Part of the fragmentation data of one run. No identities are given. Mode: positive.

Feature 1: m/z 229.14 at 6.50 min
229.138 (57), 213.951 (11), 211.972 (10), 210.998 (100), 201.062 (13), 198.174 (5), 193.077 (5), 187.213 (3), 185.202 (8), 184.177 (9), 183.133 (13), 170.075 (4), 168.956 (4), 167.127 (3), 155.062 (4), 147.005 (8), 129.125 (9), 115.925 (4)

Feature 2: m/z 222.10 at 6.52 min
205.023 (5), 204.055 (57), 203.028 (6), 194.048 (3), 179.961 (9), 178.162 (5), 177.082 (2), 176.100 (3), 162.019 (9), 158.031 (3), 148.046 (100), 146.969 (4), 129.967 (16), 115.955 (6), 104.965 (3), 101.948 (4), 97.935 (2), 87.897 (26)

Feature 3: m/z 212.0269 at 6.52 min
203.185 (4), 195.061 (12), 194.041 (100), 193.045 (29), 189.999 (7), 184.129 (9), 183.233 (5), 182.109 (7), 169.998 (5), 169.083 (4), 167.102 (5), 166.071 (14), 152.032 (19), 150.902 (5), 150.081 (7), 148.989 (7), 138.088 (7), 99.978 (8)

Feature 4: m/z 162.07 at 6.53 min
153.195 (2), 143.956 (5), 137.929 (6), 136.986 (2), 133.937 (2), 126.019 (3), 119.889 (100), 118.923 (35), 116.085 (1), 72.000 (2)

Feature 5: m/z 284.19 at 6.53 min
274.848 (10), 267.054 (14), 266.030 (100), 265.161 (6), 256.040 (8), 252.133 (5), 249.099 (5), 248.110 (12), 240.076 (16), 239.070 (8), 237.999 (11), 224.218 (7), 210.113 (5), 169.969 (7), 157.988 (89), 140.079 (11), 126.881 (7), 95.977 (5)

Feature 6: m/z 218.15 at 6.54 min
208.761 (6), 203.033 (8), 200.973 (23), 200.056 (100), 189.967 (27), 189.142 (7), 187.026 (5), 185.937 (17), 176.091 (13), 175.171 (5), 174.058 (6), 172.034 (16), 168.034 (28), 158.922 (13), 158.154 (12), 138.088 (7), 132.130 (6), 126.084 (6)

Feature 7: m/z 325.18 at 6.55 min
316.298 (3), 308.021 (17), 307.061 (100), 297.042 (2), 293.104 (4), 290.056 (2), 289.111 (6), 281.983 (2), 281.138 (9), 280.130 (4), 279.167 (12), 269.162 (28), 268.132 (15), 265.140 (7), 264.164 (2), 263.146 (7), 261.115 (4), 246.974 (2)

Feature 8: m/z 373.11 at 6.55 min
356.032 (39), 355.030 (100), 354.167 (59), 341.064 (5), 337.067 (15), 336.124 (7), 330.041 (7), 329.056 (11), 328.124 (15), 327.032 (13), 326.077 (7), 313.894 (5), 313.082 (7), 312.135 (5), 311.077 (5), 310.254 (7), 309.162 (6), 284.229 (5)

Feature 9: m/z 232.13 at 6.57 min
217.090 (2), 215.050 (2), 214.097 (11), 204.131 (2), 200.983 (100), 190.114 (2), 188.054 (2), 185.970 (2), 171.956 (1)

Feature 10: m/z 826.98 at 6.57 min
817.304 (20), 814.293 (13), 809.194 (100), 808.136 (79), 791.453 (25), 790.797 (14), 783.295 (29), 782.245 (21), 781.033 (15), 772.217 (26), 766.010 (9), 746.145 (12), 745.114 (25), 698.172 (16), 637.320 (14), 632.611 (13), 447.422 (14), 409.133 (10)

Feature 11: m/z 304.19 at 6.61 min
287.050 (35), 286.088 (100), 285.144 (6), 276.075 (9), 272.097 (8), 268.963 (7), 268.185 (5), 261.229 (6), 260.050 (19), 259.061 (9), 258.146 (17), 244.996 (12), 244.068 (14), 243.089 (4), 242.185 (6), 240.136 (6), 230.103 (4), 218.183 (7)

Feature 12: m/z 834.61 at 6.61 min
819.184 (10), 818.061 (7), 817.125 (18), 816.208 (100), 812.639 (14), 798.358 (17), 794.805 (7), 790.444 (11), 785.436 (9), 780.728 (10), 754.375 (11), 745.231 (9), 632.190 (11), 562.045 (9), 478.112 (9), 412.327 (11), 407.374 (7), 292.316 (7)

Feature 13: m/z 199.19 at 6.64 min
184.043 (5), 181.901 (11), 180.982 (100), 171.125 (7), 166.996 (5), 163.029 (4), 157.895 (30), 156.980 (7), 156.182 (3), 153.023 (14), 141.988 (5), 139.033 (10), 127.091 (3), 111.097 (7), 98.002 (6), 97.015 (4), 86.085 (3), 83.015 (4)

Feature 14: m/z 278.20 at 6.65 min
269.151 (1), 261.204 (3), 260.134 (19), 246.072 (1), 236.102 (27), 234.103 (3), 233.218 (1), 232.096 (4), 218.133 (3), 216.098 (1), 204.101 (1), 192.149 (1), 174.091 (100), 156.073 (10), 138.010 (1), 102.930 (2)

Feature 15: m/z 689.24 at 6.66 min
672.336 (6), 671.102 (100), 670.125 (14), 659.075 (5), 653.016 (14), 652.201 (7), 645.046 (13), 644.242 (9), 636.071 (5), 635.233 (6), 627.133 (9), 616.312 (5), 614.258 (4), 608.913 (5), 589.290 (6), 579.123 (5), 574.229 (5), 466.377 (5)

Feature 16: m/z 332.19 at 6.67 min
323.747 (4), 315.104 (44), 314.117 (100), 313.235 (4), 304.988 (4), 304.091 (8), 300.159 (4), 297.052 (10), 296.178 (12), 289.135 (9), 288.139 (21), 287.215 (6), 286.179 (16), 273.104 (6), 272.203 (6), 271.115 (7), 270.129 (4), 244.164 (4)

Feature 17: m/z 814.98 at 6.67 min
797.636 (32), 797.001 (94), 796.164 (100), 781.933 (19), 779.017 (37), 770.512 (49), 761.142 (13), 738.510 (12), 734.304 (11), 716.297 (12), 698.371 (17), 695.661 (13), 681.170 (11), 637.142 (12), 610.425 (11), 455.967 (11), 426.280 (18), 385.201 (13)

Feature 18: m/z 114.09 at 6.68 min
95.893 (100), 86.923 (1), 85.963 (2), 84.891 (3), 78.902 (61), 71.913 (3), 70.966 (3), 68.927 (15), 67.978 (4), 58.009 (5)

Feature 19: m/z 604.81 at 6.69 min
595.222 (7), 588.154 (10), 587.119 (100), 586.086 (99), 582.435 (9), 572.269 (7), 568.956 (34), 568.166 (14), 561.293 (17), 560.160 (27), 559.180 (7), 558.239 (7), 550.927 (15), 544.116 (10), 542.358 (16), 541.399 (7), 525.208 (13), 401.071 (8)

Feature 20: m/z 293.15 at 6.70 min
283.741 (3), 276.033 (9), 275.100 (100), 274.080 (12), 265.104 (4), 264.105 (2), 257.096 (4), 250.155 (2), 249.122 (37), 248.065 (3), 247.144 (10), 246.116 (2), 234.103 (4), 233.110 (4), 232.201 (2), 231.138 (20), 218.097 (3), 149.163 (2)

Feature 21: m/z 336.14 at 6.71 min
319.122 (19), 318.143 (100), 317.140 (5), 308.065 (8), 301.040 (4), 300.146 (14), 292.109 (11), 291.065 (4), 290.136 (15), 282.024 (5), 276.096 (5), 274.133 (10), 272.189 (5), 232.199 (4), 210.212 (4), 204.117 (20), 186.167 (4), 120.926 (11)

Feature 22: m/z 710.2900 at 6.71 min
693.082 (36), 692.363 (59), 691.862 (100), 688.888 (13), 674.653 (18), 674.051 (42), 672.322 (12), 666.184 (21), 663.743 (20), 655.709 (26), 648.392 (13), 636.241 (12), 623.041 (12), 595.702 (10), 507.297 (13), 413.298 (11), 386.378 (12), 298.117 (12)

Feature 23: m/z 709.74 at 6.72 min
700.381 (17), 692.260 (83), 691.133 (100), 690.518 (10), 688.567 (9), 682.377 (7), 678.365 (9), 673.787 (18), 673.004 (8), 666.408 (11), 665.337 (11), 663.887 (7), 648.277 (9), 645.388 (7), 629.208 (8), 627.214 (8), 583.805 (7), 552.355 (7)

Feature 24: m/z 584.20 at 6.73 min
574.589 (4), 567.159 (26), 566.111 (100), 565.209 (26), 554.169 (6), 548.894 (9), 548.075 (16), 541.027 (4), 540.203 (12), 539.292 (9), 538.051 (8), 534.729 (5), 531.168 (4), 530.389 (5), 522.263 (6), 521.267 (8), 478.570 (3), 366.241 (3)

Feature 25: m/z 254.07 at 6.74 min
237.081 (16), 236.093 (100), 235.156 (46), 226.151 (7), 218.133 (8), 212.049 (6), 210.106 (9), 209.104 (8), 208.040 (17), 207.202 (5), 194.047 (7), 179.924 (30), 170.020 (6), 161.978 (12), 148.027 (20), 129.972 (11), 102.001 (14), 87.964 (48)

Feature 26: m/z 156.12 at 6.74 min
139.043 (17), 137.949 (100), 128.919 (2), 127.977 (16), 125.975 (3), 115.146 (3), 113.923 (65), 111.926 (7), 111.044 (5), 109.909 (32), 99.960 (4), 96.922 (7), 96.001 (8), 95.020 (6), 86.093 (3), 84.929 (4), 73.874 (17), 73.034 (28)

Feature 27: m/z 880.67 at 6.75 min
868.120 (20), 863.180 (45), 862.109 (100), 860.415 (16), 848.298 (10), 845.091 (11), 844.127 (14), 836.177 (26), 826.440 (20), 822.143 (19), 820.514 (10), 816.037 (12), 800.383 (9), 768.481 (13), 740.114 (13), 737.006 (10), 545.303 (13), 480.789 (12)

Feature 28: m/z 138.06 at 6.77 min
123.000 (6), 120.916 (5), 120.075 (70), 111.112 (51), 110.001 (54), 97.973 (3), 97.035 (58), 96.019 (100), 95.094 (7), 93.946 (3), 92.917 (1), 82.088 (12), 69.006 (11), 56.036 (3)

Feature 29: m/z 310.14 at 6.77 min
293.015 (11), 292.088 (54), 291.196 (22), 282.214 (5), 273.987 (7), 266.229 (5), 265.137 (7), 264.110 (10), 263.179 (3), 250.045 (5), 249.217 (3), 248.012 (3), 246.162 (7), 180.065 (2), 176.125 (5), 166.114 (3), 159.049 (3), 129.995 (100)

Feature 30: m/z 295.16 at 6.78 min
278.018 (10), 277.080 (100), 276.202 (20), 267.063 (7), 263.155 (7), 258.992 (8), 258.156 (3), 252.032 (3), 251.093 (10), 250.032 (8), 249.064 (12), 248.191 (4), 235.100 (7), 234.160 (4), 233.098 (6), 231.073 (3), 194.073 (4), 161.001 (35)

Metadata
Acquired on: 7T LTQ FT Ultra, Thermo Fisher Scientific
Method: reverse phase LC, positive ESI, FT-ICR
Run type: pooled QC
Dataset: MetaboLights MTBLS281 - GNPS Sponge exhalent seawater contains a unique chemical profile of dissolved organic matter
MassIVE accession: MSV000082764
